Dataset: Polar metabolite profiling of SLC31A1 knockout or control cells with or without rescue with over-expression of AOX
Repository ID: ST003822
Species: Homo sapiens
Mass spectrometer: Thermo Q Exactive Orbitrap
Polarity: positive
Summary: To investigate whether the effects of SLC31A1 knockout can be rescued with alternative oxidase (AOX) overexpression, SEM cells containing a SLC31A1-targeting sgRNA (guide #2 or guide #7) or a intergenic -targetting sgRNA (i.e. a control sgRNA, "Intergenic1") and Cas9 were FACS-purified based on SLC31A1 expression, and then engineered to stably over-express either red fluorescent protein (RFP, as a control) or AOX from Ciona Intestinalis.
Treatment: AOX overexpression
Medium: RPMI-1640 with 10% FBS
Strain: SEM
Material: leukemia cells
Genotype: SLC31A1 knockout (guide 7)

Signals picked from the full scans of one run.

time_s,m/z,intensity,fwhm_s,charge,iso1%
1079,854.286,2.6e5,25,-,-
1079,594.832,2.5e5,19,-,-
1079,315.936,2.4e5,28,-,-
1079,739.309,2.3e5,10,-,-
1079,317.915,2.2e5,19,-,-
1079,235.013,2.2e5,29,-,-
1079,413.265,2.2e5,25,-,-
1079,793.759,2.1e5,23,-,-
1079,275.030,2.0e5,29,-,-
1079,111.055,2.0e5,804,-,-
1079,781.297,2.0e5,22,-,-
1079,378.878,1.9e5,32,-,-
1079,994.697,1.9e5,21,-,-
1079,342.895,1.6e5,16,-,-
1079,72.081,1.5e5,25,-,-
1079,750.294,1.3e5,20,-,-
1079,72.757,1.2e5,26,-,-
1079,86.974,1.0e5,16,-,-
1080,561.826,3.6e5,18,-,-
1080,779.826,2.3e5,12,-,-
1080,695.845,2.1e5,25,-,-
1080,980.262,2.1e5,20,-,-
1080,805.754,1.5e5,10,-,-
1080,765.733,1.5e5,13,-,-
1080,720.738,1.3e5,12,-,-
1080,98.309,1.1e5,16,-,-
1080,425.286,9.2e4,6,-,-
1082,717.827,3.9e5,25,-,-
1082,946.785,3.5e5,23,-,-
1082,526.831,2.8e5,22,-,-
1082,531.832,2.7e5,23,-,-
1082,762.759,2.1e5,10,-,-
1082,274.791,2.0e5,9,-,-
1082,130.050,1.2e5,124,-,-
1082,199.181,1.1e5,127,-,-
1082,189.196,8.7e4,106,-,-
1083,84.963,3.6e5,13,-,-
1083,381.903,2.4e5,28,-,-
1083,484.895,1.7e5,19,-,-
1083,312.907,1.0e5,15,-,-
